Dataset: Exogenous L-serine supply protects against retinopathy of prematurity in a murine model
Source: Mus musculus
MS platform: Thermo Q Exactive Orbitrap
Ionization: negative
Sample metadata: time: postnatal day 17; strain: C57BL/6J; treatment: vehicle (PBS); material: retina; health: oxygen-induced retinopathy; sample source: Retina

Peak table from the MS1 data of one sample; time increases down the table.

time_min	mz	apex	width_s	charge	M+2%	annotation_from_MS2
0.10	265.1466	9.4e5	4	-	-
0.10	166.0527	5.1e5	4	-	-
0.10	96.9684	2.8e5	4	-	-
0.12	146.0232	1.3e6	7	-	-
0.12	74.0234	7.4e5	9	-	-
0.12	80.9638	6.5e5	6	-	-
0.12	96.0077	4.1e5	5	-	-
0.12	114.0546	3.0e5	9	-	-
0.14	93.0332	8.0e5	13	-	-
0.14	73.0282	5.2e5	6	-	-
0.14	91.0207	1.3e5	14	-	-
0.14	219.1740	1.1e5	13	-	-
0.16	172.9564	7.8e5	29	-	-
0.16	196.9927	1.1e5	47	-	-
0.20	339.1984	8.6e5	86	1	2
0.20	154.9458	3.7e5	150	-	-
0.20	95.9788	1.3e5	164	-	-
0.20	232.9232	1.1e5	35	-	-
0.22	311.1673	1.4e6	158	1	-
0.22	325.1828	1.2e6	158	1	-
0.22	116.9270	1.3e5	27	-	-
0.25	297.1516	5.0e5	158	-	-
0.31	82.0285	2.5e5	126	1	-
0.58	120.0552	8.0e5	141	1	5
0.58	171.0660	6.5e5	104	-	-
0.58	105.0444	5.3e5	106	-	-
0.58	90.0084	4.3e5	91	-	-
0.58	210.0770	1.6e5	78	-	-
0.58	89.0132	1.5e5	34	-	-
0.58	183.0660	1.5e5	78	-	-
0.58	119.0600	1.1e5	154	-	-
0.60	106.0396	1.6e7	179	-	-
0.60	109.0392	1.7e6	153	-	-
0.60	132.0551	1.6e6	151	1	3
0.60	91.0288	1.2e6	150	1	2
0.60	145.0504	1.2e6	131	1	5
0.60	131.0348	1.1e6	139	1	-
0.60	121.0504	9.1e5	139	1	-
0.60	163.0609	6.9e5	142	-	-
0.60	157.0504	6.3e5	92	1	-
0.60	118.0396	6.1e5	141	-	-
0.60	122.0345	5.8e5	143	1	-
0.60	136.0501	5.7e5	96	-	-
0.60	148.0501	5.3e5	151	1	2
0.60	186.0769	4.7e5	92	1	-
0.60	159.0660	4.5e5	92	1	-
0.60	147.0660	4.2e5	106	-	-
0.60	134.0344	4.1e5	151	-	-
0.60	150.0657	4.1e5	154	1	-
0.60	123.0549	3.6e5	153	1	-
0.60	175.0610	3.2e5	94	1	-
0.60	124.0501	3.2e5	154	-	-
0.60	144.0551	2.9e5	92	-	-
0.60	172.0613	2.7e5	92	-	-
0.60	162.0657	2.6e5	95	-	-
0.60	177.0766	2.4e5	119	-	-
0.60	146.0708	2.4e5	139	-	-
0.60	198.0769	2.4e5	125	-	-
0.60	189.0766	2.3e5	139	-	-
0.60	149.0453	2.2e5	187	1	19
0.60	116.0239	2.0e5	34	-	-
0.60	190.0718	1.9e5	180	-	-
0.60	173.0817	1.9e5	137	1	-
0.60	202.0719	1.8e5	85	1	-
0.60	138.0657	1.8e5	169	-	-
0.60	187.0609	1.8e5	91	-	-
0.60	107.0237	1.7e5	44	-	-
0.60	96.0554	1.7e5	123	-	-
0.60	161.0453	1.7e5	101	-	-
0.60	121.0392	1.7e5	131	-	-
0.60	216.0876	1.5e5	106	1	-
0.60	111.0549	1.5e5	192	-	-
0.60	161.0816	1.4e5	120	-	-
0.60	173.0453	1.4e5	79	-	-
0.60	184.0613	1.3e5	91	-	-
0.60	185.0817	1.3e5	141	-	-
0.60	200.0926	1.3e5	83	-	-
0.60	174.0769	1.3e5	43	-	-
0.60	108.0552	1.2e5	154	-	-
0.60	146.0344	1.2e5	91	-	-
0.60	201.0766	1.2e5	77	-	-
0.60	212.0927	1.2e5	90	-	-
0.60	162.0769	1.2e5	91	-	-
0.60	214.0719	1.1e5	26	-	-
0.60	188.0562	1.1e5	104	-	-
0.60	165.0766	1.1e5	154	-	-
0.60	228.0876	1.1e5	92	-	-
0.60	135.0297	1.1e5	95	-	-
0.60	135.0548	1.1e5	120	-	-
0.62	92.0240	7.0e5	151	1	7
0.62	82.0397	6.1e5	143	-	-
0.62	81.0445	3.4e5	149	-	-
0.62	95.0237	2.6e5	145	-	-
0.62	68.0129	2.2e5	113	-	-
0.62	108.0189	2.1e5	151	-	-
0.62	108.0382	1.5e5	83	-	-
0.71	130.0395	8.1e5	91	-	-
0.71	160.0500	2.0e5	92	-	-
0.71	156.0551	1.5e5	25	-	-
0.71	225.0879	1.5e5	94	-	-
0.71	133.0392	1.3e5	77	-	-
0.71	155.0347	1.3e5	7	-	-
0.71	196.0613	1.2e5	75	-	-
0.71	119.0236	1.2e5	26	-	-
0.93	106.0194	1.2e5	20	-	-
0.99	106.0591	1.3e5	12	-	-
1.15	133.0504	7.9e5	141	-	-
1.15	110.0345	5.1e5	139	-	-
1.15	213.0879	2.5e5	123	-	-
1.15	107.0237	2.0e5	75	-	-
1.15	134.0708	1.3e5	115	-	-
1.17	106.0596	1.3e5	13	-	-
1.41	106.0590	1.2e5	16	-	-
1.48	106.0596	1.5e5	16	-	-
1.50	107.0348	5.4e6	182	-	-
1.53	107.0428	7.6e5	177	-	-
1.53	158.0456	1.6e5	120	-	-
1.61	106.0200	1.4e5	18	-	-
1.68	106.0196	1.2e5	8	-	-
2.08	111.0185	1.6e5	5	-	-
2.08	106.0197	1.3e5	12	-	-
2.08	97.0394	1.3e5	9	-	-
2.08	99.0186	1.3e5	5	-	-
2.08	125.0341	1.2e5	9	-	-
2.14	106.0590	1.1e5	24	1	-
2.38	106.0595	1.1e5	10	-	-
2.45	149.9929	2.5e5	160	1	-
2.54	106.0589	1.3e5	32	-	-
2.69	878.4958	5.4e5	13	1	19
2.69	834.5265	2.1e5	13	-	-
2.69	906.5270	1.4e5	11	1	-
2.71	857.5166	1.8e5	13	1	17
2.71	96.9583	1.2e5	6	-	-
2.73	83.0237	1.5e6	52	-	-
2.76	265.2236	1.1e6	8	1	5
2.76	265.0672	1.1e6	13	1	4
2.76	531.3011	3.9e5	8	1	-
2.76	885.5476	2.0e5	18	1	-
2.76	834.5049	1.3e5	14	1	-
2.76	264.1388	1.3e5	11	-	-
2.76	835.5302	1.1e5	13	1	-
2.79	265.1464	2.1e8	11	1	4
2.79	96.9588	6.9e5	8	-	-
2.79	79.9555	1.8e5	6	-	-
2.79	250.1434	1.6e5	11	-	-
2.79	95.9503	1.6e5	8	-	-
2.79	314.0288	1.5e5	11	-	-
2.79	299.1073	1.5e5	9	-	-
2.79	329.2471	1.2e5	11	-	-
2.82	265.2263	9.5e5	10	1	7
2.82	265.0699	9.3e5	8	1	-
2.82	263.1310	3.2e5	11	1	-
2.82	204.0873	2.4e5	19	-	-
2.82	251.1312	2.2e5	10	-	-
2.82	237.1154	2.1e5	11	-	-
2.82	196.9705	1.4e5	11	-	-
2.82	79.9560	1.1e5	11	-	-
2.84	283.2629	3.5e6	14	1	2
2.84	327.2315	2.1e6	11	1	3
2.84	303.2316	1.9e6	10	1	-
2.84	281.2472	1.3e6	11	1	-
2.84	194.9723	2.3e5	13	-	-
2.84	866.5529	2.3e5	22	1	17
2.84	305.2471	1.4e5	10	-	-
2.84	301.2161	1.1e5	10	-	-
2.87	255.2318	7.1e6	11	1	1
2.87	279.1258	1.1e6	10	1	-
2.87	253.2161	3.9e5	10	1	-
2.87	279.2317	3.9e5	11	1	-
2.87	640.3984	2.0e5	8	1	-
2.87	305.1747	1.9e5	10	-	-
2.87	762.5059	1.6e5	29	1	-
2.89	281.1414	4.5e6	9	1	4
2.89	374.2434	8.2e5	10	1	-
2.89	227.2003	6.3e5	10	1	-
2.89	329.0455	2.1e5	10	-	-
2.89	108.0382	1.7e5	98	-	-
2.89	225.1847	1.2e5	9	-	-
2.92	252.0721	1.9e6	10	1	8
2.92	107.0237	1.7e5	73	-	-
2.95	199.1689	1.2e6	10	1	-
2.95	106.0595	1.4e5	16	-	-
2.98	236.0948	6.9e5	10	1	-
2.98	230.9955	4.8e5	10	1	-
2.98	248.0787	1.1e5	13	2	-
3.01	293.1746	3.1e6	10	1	-
3.01	236.1039	6.7e5	10	1	-
3.01	221.1533	4.8e5	10	1	-
3.01	185.1532	2.6e5	10	1	-
3.01	220.1454	1.2e5	10	-	-
3.03	165.9776	5.7e5	10	-	-
3.03	245.9345	5.0e5	10	1	14
3.03	225.1231	1.3e5	10	-	-
3.03	182.0080	1.1e5	10	-	-
3.06	171.1376	1.9e6	8	1	-
3.06	820.5690	2.4e5	57	1	22
3.06	123.9006	2.0e5	42	-	-
3.06	295.1207	1.9e5	11	1	-
3.06	794.5532	1.1e5	50	1	-
3.08	236.0771	1.4e7	8	1	8
3.08	188.1100	1.3e7	8	1	3
3.08	297.1364	1.8e6	8	1	4
3.08	116.0525	8.2e5	8	1	3
3.08	220.0822	1.7e5	14	-	-
3.08	132.8664	1.2e5	19	-	-
3.08	261.0480	1.1e5	11	-	-
3.11	165.0393	3.8e5	8	-	-
3.11	94.9957	3.6e5	8	-	-
3.11	80.9639	3.3e5	15	-	-
3.11	173.0236	2.8e5	8	-	-
3.11	237.0767	1.2e5	8	-	-
3.14	329.1891	1.8e5	8	1	-
3.14	229.9396	1.3e5	11	-	-
3.14	126.0157	1.2e5	8	-	-
3.14	106.0196	1.1e5	17	-	-
3.17	157.1219	3.1e6	8	1	-
3.19	220.0999	3.3e5	8	1	-
3.19	229.9349	2.3e5	11	-	-
3.24	524.2768	1.7e5	18	1	-
3.24	480.3080	1.1e5	20	1	-
3.27	150.0004	8.7e5	7	1	3
3.27	556.3239	1.6e5	14	1	-
3.31	143.1062	4.4e5	8	-	-
3.33	172.9898	1.4e5	8	-	-
3.35	112.9840	1.4e7	5	1	-
3.35	68.9944	2.0e6	7	-	-
3.35	199.1688	1.5e5	10	1	-
3.38	213.9623	3.4e6	8	1	7
3.38	242.1748	4.8e5	6	1	-
3.38	171.1011	1.1e5	7	-	-
3.40	265.1466	1.3e7	6	1	4
3.40	114.9348	1.1e6	48	1	43
3.40	236.0770	4.4e5	6	-	-
3.40	188.1099	4.1e5	6	-	-
3.40	281.1415	2.5e5	6	-	-
3.40	293.1745	1.3e5	6	-	-
3.40	327.2315	1.1e5	6	-	-
3.40	252.0720	1.1e5	7	-	-
3.45	165.9624	1.4e6	11	1	8
3.61	165.9774	7.4e7	13	1	9
3.61	166.9771	8.8e5	10	-	-
3.61	169.9691	1.4e5	10	-	-
3.61	790.5374	1.3e5	55	1	-
3.61	166.9747	1.2e5	11	-	-
3.61	208.0093	1.1e5	13	-	-
3.63	181.9724	2.0e5	14	1	16
3.65	197.9674	3.7e5	22	-	-
3.67	166.0164	4.7e5	6	-	-
3.67	165.9391	3.8e5	6	1	10
3.69	134.0054	1.6e7	20	1	3
3.76	106.0196	1.2e5	18	-	-
3.76	133.9769	1.1e5	10	-	-
3.94	134.0456	1.2e5	29	-	-
4.01	91.0208	3.4e5	9	-	-
4.03	265.1466	6.3e5	13	1	4
4.16	160.0244	3.7e5	13	1	7
4.18	106.0591	1.1e5	10	-	-
4.22	212.0008	1.9e5	12	1	-
4.22	106.0194	1.1e5	4	-	-
4.29	192.0143	4.5e5	27	1	-
4.29	68.0129	1.3e5	35	-	-
4.29	106.0596	1.2e5	8	-	-
4.31	144.0473	8.3e5	27	-	-
4.31	134.0344	3.0e5	118	-	-
4.42	106.0195	1.2e5	12	-	-
4.46	167.9778	1.7e5	15	-	-
4.52	194.0113	2.7e5	28	-	-
4.63	83.0237	1.3e6	102	-	-
4.65	121.0392	1.3e6	16	1	-
4.65	106.0591	1.2e5	24	-	-
4.71	82.0285	1.6e5	68	-	-
4.71	106.0195	1.1e5	5	-	-
4.75	82.9528	9.6e5	12	-	-
4.75	84.9498	3.0e5	10	-	-
4.75	125.0341	2.1e5	24	-	-
4.75	121.0280	1.1e5	22	-	-
5.09	110.9743	2.5e5	13	-	-
5.17	126.9035	4.5e5	10	-	-
5.17	215.8362	1.4e5	13	-	-
5.20	162.0657	1.4e5	95	-	-
5.26	172.9564	4.4e5	52	-	-
5.26	154.9457	2.4e5	52	-	-
5.47	111.0185	3.7e5	18	1	-
5.54	146.9644	1.8e5	16	-	-
5.56	135.9881	2.8e5	20	1	7
5.58	119.9932	3.9e6	15	1	8
5.60	104.0161	1.0e6	17	-	-
5.67	151.9830	4.0e5	16	1	7
5.67	80.9639	2.2e5	33	-	-
5.80	103.0387	2.8e5	20	-	-
5.93	181.0490	3.0e5	19	-	-
6.00	329.0838	1.9e5	15	1	-
6.02	132.0110	1.7e5	19	-	-
6.06	533.1848	2.9e5	14	1	4
6.06	135.0427	1.9e5	18	1	-
6.06	288.0702	1.1e5	20	-	-
6.08	134.0456	1.5e7	20	1	-
6.08	266.0882	2.7e5	16	1	-
6.12	134.0735	1.2e5	15	-	-
6.14	196.0270	2.6e6	20	1	3
6.20	166.0163	3.6e6	19	1	3
6.26	178.0164	1.1e6	20	1	3
6.30	111.0185	1.1e5	23	-	-
6.46	218.1019	3.7e6	22	1	-
6.46	172.9564	3.8e5	22	-	-
6.46	154.9458	2.0e5	22	-	-
6.65	152.0007	9.1e5	18	1	3
6.65	462.1715	3.2e5	9	1	3
6.67	243.0609	1.6e6	15	1	-
6.67	306.0565	3.2e5	15	1	-
6.67	279.0376	1.2e5	14	1	29
6.71	111.0185	3.4e6	18	1	-
6.71	487.1303	2.1e5	13	1	-
6.75	83.0237	6.5e5	76	-	-
6.82	89.0073	1.7e5	5	-	-
6.88	89.0381	5.6e5	10	-	-
6.90	89.0076	6.8e5	8	1	-
6.92	89.0379	4.7e5	8	-	-
6.95	191.0181	1.0e6	18	1	-
6.95	129.0177	6.7e5	20	1	-
6.95	89.0384	5.1e5	5	-	-
6.97	89.0081	4.8e5	5	1	-
6.97	87.0075	1.3e5	19	-	-
6.99	103.0386	2.0e6	18	1	-
7.01	89.0228	6.8e7	18	1	1
7.01	187.0404	1.2e6	15	1	1
7.01	221.0108	2.7e5	15	-	-
7.01	186.0440	2.5e5	15	-	-
7.01	270.9742	1.4e5	16	-	-
7.05	89.0076	7.1e5	9	-	-
7.05	89.0375	4.3e5	4	1	-
7.08	89.0385	5.0e5	5	-	-
7.08	182.0113	1.1e5	16	-	-
7.10	160.0598	1.6e5	13	-	-
7.10	157.0115	1.5e5	18	1	-
7.10	146.0442	1.5e5	13	-	-
7.12	135.0296	5.6e6	14	1	-
7.12	293.0504	1.5e5	14	-	-
7.23	124.9898	2.6e6	14	1	3
7.34	164.0701	2.0e6	15	1	-
7.36	105.9345	1.1e5	29	-	-
7.38	174.0974	9.0e5	16	-	-
7.44	217.0815	2.7e5	18	-	-
7.44	122.9742	1.1e5	48	-	-
7.51	172.9564	6.6e5	19	-	-
7.51	154.9458	3.6e5	19	-	-
7.51	189.0389	2.6e5	14	1	-
7.57	128.0086	7.5e5	7	-	-
7.64	128.0337	4.1e6	17	1	-
7.64	134.0476	2.6e5	17	-	-
7.64	123.9005	1.1e5	105	-	-
7.73	142.9971	1.6e5	25	-	-
7.73	320.0609	1.4e5	15	1	-
7.73	289.0542	1.3e5	19	1	-
7.75	267.0721	2.6e7	16	1	1
7.75	135.0296	6.4e6	17	1	-
7.75	535.1528	1.0e6	14	1	4	C20H23N8O10-
7.77	130.0395	1.9e5	18	-	-
7.77	90.0084	1.5e5	32	-	-
7.79	268.0696	2.8e5	16	-	-
7.79	110.0345	1.4e5	30	-	-
7.81	92.0240	5.1e5	18	1	-
7.81	81.0445	1.2e5	40	-	-
7.83	80.9155	9.8e5	13	-	-
7.83	78.9175	8.4e5	13	-	-
7.83	222.7634	3.3e5	13	-	-
7.83	346.9983	3.0e5	13	1	89
7.83	224.7615	2.4e5	13	-	-
7.83	220.7654	1.3e5	13	-	-
7.85	169.8481	4.6e5	15	-	-
7.85	167.8500	3.1e5	15	-	-
7.85	171.8462	1.3e5	14	-	-
7.87	270.9446	6.0e5	13	1	104
8.01	254.0141	1.2e5	43	1	-
8.05	146.0444	5.4e5	17	1	-
8.07	130.0858	2.0e6	16	1	-
8.07	137.1030	6.1e5	14	-	-
8.09	151.0246	3.7e6	14	1	-
8.11	187.0709	3.8e5	16	1	-
8.11	193.0702	1.1e5	13	1	-
8.22	185.0205	4.3e5	17	1	-
8.25	172.9564	5.5e5	35	-	-
8.25	154.9458	2.7e5	35	-	-
8.34	287.0508	3.2e5	14	1	-
8.34	111.0186	2.2e5	15	1	-
8.36	212.0219	3.7e5	14	1	4
8.36	105.9345	1.5e5	39	-	-
8.41	203.0811	2.8e6	14	1	-
8.43	128.0338	1.0e6	15	1	-
8.43	129.0178	3.0e5	47	-	-
8.43	116.0491	1.3e5	14	1	-
8.52	167.0117	1.4e5	16	-	-
8.57	130.0858	9.4e5	14	1	-
8.57	137.1030	5.8e5	14	-	-
8.59	150.0406	2.5e6	13	1	-
8.59	243.0609	4.6e5	14	1	-
8.59	152.9943	2.7e5	8	-	-
8.59	133.0141	2.2e5	12	1	-
8.59	173.0552	1.2e5	8	1	-
8.61	226.0377	1.9e5	8	1	5
